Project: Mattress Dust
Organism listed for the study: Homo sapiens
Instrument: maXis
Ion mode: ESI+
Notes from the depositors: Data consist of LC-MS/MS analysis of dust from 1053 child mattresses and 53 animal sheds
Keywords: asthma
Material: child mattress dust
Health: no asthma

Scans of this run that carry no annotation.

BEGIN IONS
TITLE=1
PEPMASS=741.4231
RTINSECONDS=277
741.4228 100
133.0874 4
END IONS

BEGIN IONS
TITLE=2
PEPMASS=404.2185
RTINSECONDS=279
404.2191 100
402.2199 8
383.2010 6
233.0711 7
177.1152 9
END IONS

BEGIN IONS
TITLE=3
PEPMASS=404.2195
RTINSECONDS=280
404.2190 100
402.2126 17
401.7033 11
331.2076 11
233.0711 17
189.0451 21
145.0154 11
133.0878 14
END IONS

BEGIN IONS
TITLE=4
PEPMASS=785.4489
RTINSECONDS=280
785.4488 100
133.0840 3
END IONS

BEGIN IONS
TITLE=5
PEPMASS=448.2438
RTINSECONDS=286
448.2442 100
446.2415 10
445.7352 23
445.2381 11
419.2224 10
233.0691 11
145.0170 8
139.0498 17
END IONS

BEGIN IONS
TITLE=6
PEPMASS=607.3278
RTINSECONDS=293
607.3288 100
565.2717 7
END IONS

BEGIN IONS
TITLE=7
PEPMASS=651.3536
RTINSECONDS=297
651.3554 100
649.3365 4
609.3044 6
END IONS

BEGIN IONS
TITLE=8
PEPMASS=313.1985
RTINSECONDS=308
313.1985 33
271.1532 6
213.2058 18
212.2020 100
155.1448 11
137.1339 5
END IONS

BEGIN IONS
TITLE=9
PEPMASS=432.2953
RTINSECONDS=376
417.2747 11
279.2341 2
157.0876 3
141.1282 2
140.0552 2
139.0510 100
136.0609 6
135.1167 3
121.1025 3
121.0401 19
111.0834 3
109.1015 3
93.0444 2
END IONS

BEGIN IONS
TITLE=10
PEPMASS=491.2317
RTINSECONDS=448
491.2310 100
447.1703 10
446.1521 5
428.1382 5
421.1324 4
369.1054 4
297.0163 4
204.0432 5
END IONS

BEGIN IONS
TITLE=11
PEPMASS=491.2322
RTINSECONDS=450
491.2318 100
489.3373 7
448.1776 4
447.1707 11
419.1877 3
410.1300 4
297.0115 4
205.0521 3
204.0486 3
END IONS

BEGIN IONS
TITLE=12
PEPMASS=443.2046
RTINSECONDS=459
443.2042 100
142.9383 20
END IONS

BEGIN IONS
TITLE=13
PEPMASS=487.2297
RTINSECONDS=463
487.2295 100
437.1911 8
420.1768 5
419.1721 23
407.2759 8
401.1623 9
384.1561 7
383.1507 13
367.2780 5
366.1426 6
365.1496 12
142.9386 8
END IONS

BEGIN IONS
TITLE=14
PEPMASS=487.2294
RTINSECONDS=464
487.2301 100
442.1851 5
437.1942 12
420.1835 10
419.1782 23
407.2718 5
402.1752 6
401.1682 14
383.1539 15
367.2820 5
365.1424 11
313.2759 7
142.9388 10
END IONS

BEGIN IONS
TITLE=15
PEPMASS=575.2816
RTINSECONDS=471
575.2827 100
495.3322 2
456.3314 2
455.3348 11
233.1922 2
142.9337 4
133.0907 4
END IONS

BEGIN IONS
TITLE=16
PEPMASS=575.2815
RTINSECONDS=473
575.2811 100
495.3307 7
456.3390 3
455.3315 12
239.0813 3
193.0511 5
149.0245 3
133.0840 3
END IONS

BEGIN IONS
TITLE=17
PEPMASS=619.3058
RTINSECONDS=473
619.3073 100
597.1170 3
596.6180 2
500.3616 3
499.3571 9
308.0421 3
280.0642 2
133.0864 3
END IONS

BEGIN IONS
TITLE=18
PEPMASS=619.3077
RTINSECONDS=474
619.3077 100
596.1029 1
577.1262 1
539.3578 2
500.3579 2
499.3582 8
308.0455 1
295.0416 1
280.0702 1
239.0836 1
206.0568 2
END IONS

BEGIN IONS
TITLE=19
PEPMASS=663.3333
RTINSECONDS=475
663.3351 100
661.3969 3
561.3946 1
543.3855 6
END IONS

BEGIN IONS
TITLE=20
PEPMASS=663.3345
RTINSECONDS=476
663.3348 100
661.3954 2
583.3679 1
564.3939 1
561.3978 1
544.3880 1
543.3875 4
283.1105 1
133.0829 1
END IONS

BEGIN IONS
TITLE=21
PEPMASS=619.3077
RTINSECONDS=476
619.3082 100
617.3669 4
539.3557 2
500.3583 2
499.3602 7
133.0852 1
END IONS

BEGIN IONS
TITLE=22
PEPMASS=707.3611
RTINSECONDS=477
707.3604 100
705.4191 6
608.4355 3
607.4385 3
606.4261 3
588.4119 2
587.3984 4
337.2048 3
END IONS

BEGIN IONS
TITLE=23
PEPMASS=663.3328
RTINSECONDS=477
663.3334 100
661.3903 7
563.3998 2
561.3970 1
544.3845 2
543.3872 6
133.0863 2
END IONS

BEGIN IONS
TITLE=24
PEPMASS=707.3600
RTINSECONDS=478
707.3589 100
705.4189 6
607.4256 4
606.4140 2
605.4207 2
588.4189 2
587.4099 3
END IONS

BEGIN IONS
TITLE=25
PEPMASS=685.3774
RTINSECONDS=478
683.4050 19
607.4209 8
606.4198 30
605.4205 100
END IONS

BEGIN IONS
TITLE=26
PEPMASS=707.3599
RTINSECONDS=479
707.3596 100
705.4078 4
607.4241 3
606.4188 2
605.4233 4
587.4133 3
END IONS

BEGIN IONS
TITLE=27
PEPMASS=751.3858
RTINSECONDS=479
751.3850 100
749.4432 4
651.4524 6
650.4494 3
649.4501 5
END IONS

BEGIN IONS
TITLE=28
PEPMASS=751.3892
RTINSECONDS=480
751.3874 100
749.4490 4
651.4605 4
650.4433 5
649.4448 5
133.0889 4
END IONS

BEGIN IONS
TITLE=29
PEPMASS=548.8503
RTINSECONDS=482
495.2482 47
451.2262 52
407.2064 42
343.2242 44
291.2323 48
247.2041 100
166.0935 77
147.0823 42
121.0663 54
END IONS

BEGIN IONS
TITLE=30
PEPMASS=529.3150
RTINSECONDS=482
529.3142 100
527.2991 5
526.8134 5
495.2563 6
407.2084 4
177.1122 4
133.0853 6
121.0650 5
END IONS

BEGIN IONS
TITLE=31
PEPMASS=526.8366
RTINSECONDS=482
451.2263 55
407.2090 59
291.2319 83
287.1550 77
247.2088 100
177.1133 67
133.0846 73
121.0668 58
END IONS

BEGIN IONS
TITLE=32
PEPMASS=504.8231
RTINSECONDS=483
495.2567 100
451.2258 66
291.2254 76
247.2098 59
133.0872 57
121.0649 58
END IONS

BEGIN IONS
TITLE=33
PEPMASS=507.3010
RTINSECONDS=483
507.2997 100
505.3095 8
504.7888 8
504.3402 5
504.2837 9
496.2579 6
495.2679 10
479.2511 6
451.2221 6
407.2012 8
331.1688 6
259.1145 6
144.0794 7
133.0860 7
END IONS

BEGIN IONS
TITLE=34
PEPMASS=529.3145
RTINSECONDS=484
529.3143 100
527.3027 5
526.3048 8
451.2280 7
407.2025 5
247.2073 7
177.1138 5
144.0732 10
133.0858 7
END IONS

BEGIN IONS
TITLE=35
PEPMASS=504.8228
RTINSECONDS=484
495.2500 62
464.2540 66
451.2331 100
433.1881 62
408.2028 53
407.2077 81
363.1860 58
247.2064 94
177.1125 66
155.0667 79
144.0787 95
133.0869 88
121.0676 67
END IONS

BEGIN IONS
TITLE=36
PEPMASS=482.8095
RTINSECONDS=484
451.2267 95
407.1996 67
291.2274 64
247.2067 54
196.0882 52
177.1151 74
144.0763 100
121.0653 45
END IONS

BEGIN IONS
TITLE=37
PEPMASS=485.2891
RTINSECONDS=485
485.2879 100
483.7871 5
482.7815 5
482.2804 7
481.2609 4
442.2457 5
419.2237 4
407.2060 4
391.1897 4
375.2003 5
243.1196 4
200.0964 5
199.0938 6
177.1201 4
END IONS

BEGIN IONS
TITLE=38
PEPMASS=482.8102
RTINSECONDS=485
481.2641 70
451.2235 61
449.2420 66
419.2204 65
407.2037 98
247.2054 100
243.1197 61
218.0951 65
144.0800 67
121.0644 84
END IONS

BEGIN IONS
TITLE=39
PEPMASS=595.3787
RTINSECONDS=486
595.3796 100
517.3658 4
END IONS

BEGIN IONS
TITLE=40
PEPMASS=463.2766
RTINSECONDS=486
463.2792 100
461.2828 7
460.7651 15
452.2321 6
420.2326 8
407.2055 9
391.1874 9
375.1889 6
363.1733 7
331.1688 9
233.0688 6
215.0901 6
199.0941 7
121.0637 8
END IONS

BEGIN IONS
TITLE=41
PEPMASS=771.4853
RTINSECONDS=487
771.4863 100
END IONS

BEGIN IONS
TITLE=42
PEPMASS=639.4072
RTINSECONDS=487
639.4064 100
END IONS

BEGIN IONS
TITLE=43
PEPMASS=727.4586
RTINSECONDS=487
727.4596 100
291.2281 2
END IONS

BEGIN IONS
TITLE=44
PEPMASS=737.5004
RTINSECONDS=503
737.4975 100
736.9511 6
END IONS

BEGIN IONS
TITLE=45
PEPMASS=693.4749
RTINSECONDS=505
693.4742 100
177.1140 3
END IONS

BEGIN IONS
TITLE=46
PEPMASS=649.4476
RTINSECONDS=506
649.4474 100
305.2463 1
191.1190 1
133.0866 2
END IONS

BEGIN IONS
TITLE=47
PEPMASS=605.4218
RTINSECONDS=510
605.4203 100
261.2220 5
END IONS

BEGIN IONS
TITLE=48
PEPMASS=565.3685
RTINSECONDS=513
565.3690 100
563.4028 8
563.3488 7
562.3930 8
END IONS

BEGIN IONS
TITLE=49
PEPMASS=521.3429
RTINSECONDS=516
521.3431 100
519.8314 9
519.3207 8
518.3713 8
359.2131 6
184.0742 6
181.0049 5
164.9840 5
162.9910 11
END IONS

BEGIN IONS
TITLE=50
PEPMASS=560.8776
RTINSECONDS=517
377.2088 49
289.1629 67
261.2251 100
221.1402 49
177.1093 90
166.0936 63
144.0762 86
133.0873 100
END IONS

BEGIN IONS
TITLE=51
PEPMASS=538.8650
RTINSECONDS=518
341.3107 23
340.3199 40
333.1870 62
289.1660 37
283.2631 41
177.1111 100
144.0815 35
133.0880 75
END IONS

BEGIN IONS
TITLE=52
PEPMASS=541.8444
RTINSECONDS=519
541.8439 100
377.2096 8
341.3180 9
340.3188 17
333.1892 11
283.2604 7
199.0951 7
177.1120 8
END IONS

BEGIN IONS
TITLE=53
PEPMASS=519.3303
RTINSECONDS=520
519.3290 100
517.3615 7
516.8075 6
421.2296 4
419.2195 4
289.1649 4
166.0881 3
162.9936 6
144.0760 6
133.0872 4
END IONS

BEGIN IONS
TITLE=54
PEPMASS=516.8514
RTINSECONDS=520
419.2178 32
377.2118 69
334.1869 25
333.1968 51
177.1146 89
166.0891 29
155.1039 32
133.0860 100
102.0682 31
END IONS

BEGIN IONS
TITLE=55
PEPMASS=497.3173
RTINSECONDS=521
497.3169 100
494.8160 3
494.3084 4
399.2781 3
385.2484 4
334.1901 4
333.1847 4
289.1544 3
177.1130 6
166.0898 6
144.0795 7
133.0850 7
END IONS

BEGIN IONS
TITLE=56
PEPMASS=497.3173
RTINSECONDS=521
497.3168 100
494.8086 4
494.3096 5
481.2606 5
413.2914 4
377.2123 6
333.1837 6
289.1550 4
177.1102 4
144.0739 5
133.0874 6
END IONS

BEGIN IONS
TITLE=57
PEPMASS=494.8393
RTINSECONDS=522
419.2243 29
333.1844 29
177.1129 87
166.0882 29
144.0765 32
133.0868 100
END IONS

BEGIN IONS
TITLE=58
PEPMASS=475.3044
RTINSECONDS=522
475.3049 100
473.3423 10
473.2953 5
377.2150 6
333.1877 5
289.1591 5
221.1376 5
177.1108 5
144.0775 7
133.0903 6
END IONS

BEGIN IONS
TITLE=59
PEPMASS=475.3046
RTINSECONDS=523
475.3033 100
473.3468 11
473.2329 6
472.2995 5
377.2083 5
337.1568 5
333.1861 7
289.1600 7
177.1115 12
166.0890 6
144.0744 8
133.0866 11
END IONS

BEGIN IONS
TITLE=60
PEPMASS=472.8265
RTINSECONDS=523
471.2335 100
391.2830 7
377.2135 16
333.1874 13
289.1634 10
287.1534 7
221.1368 10
177.1112 18
166.0892 8
142.9399 22
133.0886 18
102.0697 8
END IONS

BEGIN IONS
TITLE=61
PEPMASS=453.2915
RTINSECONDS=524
453.2915 100
450.2864 8
377.2102 9
371.3065 14
370.3008 8
369.2978 8
334.1898 10
289.1581 6
133.0871 9
END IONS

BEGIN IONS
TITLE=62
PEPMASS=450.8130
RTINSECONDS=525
437.2384 4
377.2118 3
371.3036 3
370.3009 28
369.2952 100
333.1861 3
144.0783 3
133.0863 4
END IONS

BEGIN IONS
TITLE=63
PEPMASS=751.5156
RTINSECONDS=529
751.5158 100
178.1110 1
END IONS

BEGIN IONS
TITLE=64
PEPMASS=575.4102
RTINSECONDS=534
575.4108 100
END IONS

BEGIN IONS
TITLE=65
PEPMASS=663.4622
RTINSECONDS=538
663.4593 100
END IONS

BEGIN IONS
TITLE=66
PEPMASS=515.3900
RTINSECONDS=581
515.3901 100
END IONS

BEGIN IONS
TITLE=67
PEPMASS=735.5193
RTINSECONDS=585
735.5229 100
133.0900 5
END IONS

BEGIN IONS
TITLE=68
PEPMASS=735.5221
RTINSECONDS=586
735.5211 100
133.0876 4
END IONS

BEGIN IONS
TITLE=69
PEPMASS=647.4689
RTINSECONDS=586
647.4691 100
166.0946 5
END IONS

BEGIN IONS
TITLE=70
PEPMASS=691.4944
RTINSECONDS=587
691.8005 1
691.4951 100
END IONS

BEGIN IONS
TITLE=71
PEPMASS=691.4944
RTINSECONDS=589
691.4955 100
133.0886 1
END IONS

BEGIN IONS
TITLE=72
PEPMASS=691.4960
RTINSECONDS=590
691.4926 100
133.0846 5
END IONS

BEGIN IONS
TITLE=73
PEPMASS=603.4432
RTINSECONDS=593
603.4429 100
177.1140 1
END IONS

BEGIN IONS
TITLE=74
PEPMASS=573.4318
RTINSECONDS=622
573.4333 100
END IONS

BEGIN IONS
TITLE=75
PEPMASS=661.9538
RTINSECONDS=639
421.2317 47
333.1868 46
221.1371 32
188.1075 42
177.1102 84
166.0906 76
144.0765 90
133.0864 100
END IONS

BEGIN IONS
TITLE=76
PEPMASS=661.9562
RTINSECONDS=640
659.4640 40
421.2524 43
232.1286 37
221.1355 61
188.1044 89
177.1133 100
166.0877 38
144.0789 78
134.0917 35
133.0877 65
END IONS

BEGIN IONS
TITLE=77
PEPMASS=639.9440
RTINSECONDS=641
613.3342 24
377.2160 27
333.1862 35
314.2379 25
309.1870 25
177.1145 51
166.0890 47
144.0770 53
133.0874 100
END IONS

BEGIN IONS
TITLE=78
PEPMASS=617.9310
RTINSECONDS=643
615.4412 93
377.2189 31
221.1387 35
188.1041 34
177.1123 100
166.0916 40
144.0771 81
133.0874 89
124.0812 34
END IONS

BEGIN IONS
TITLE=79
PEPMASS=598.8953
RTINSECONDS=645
598.8950 100
188.1028 7
177.1131 11
166.0932 10
END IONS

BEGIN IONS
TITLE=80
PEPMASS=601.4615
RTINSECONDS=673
601.4617 100
END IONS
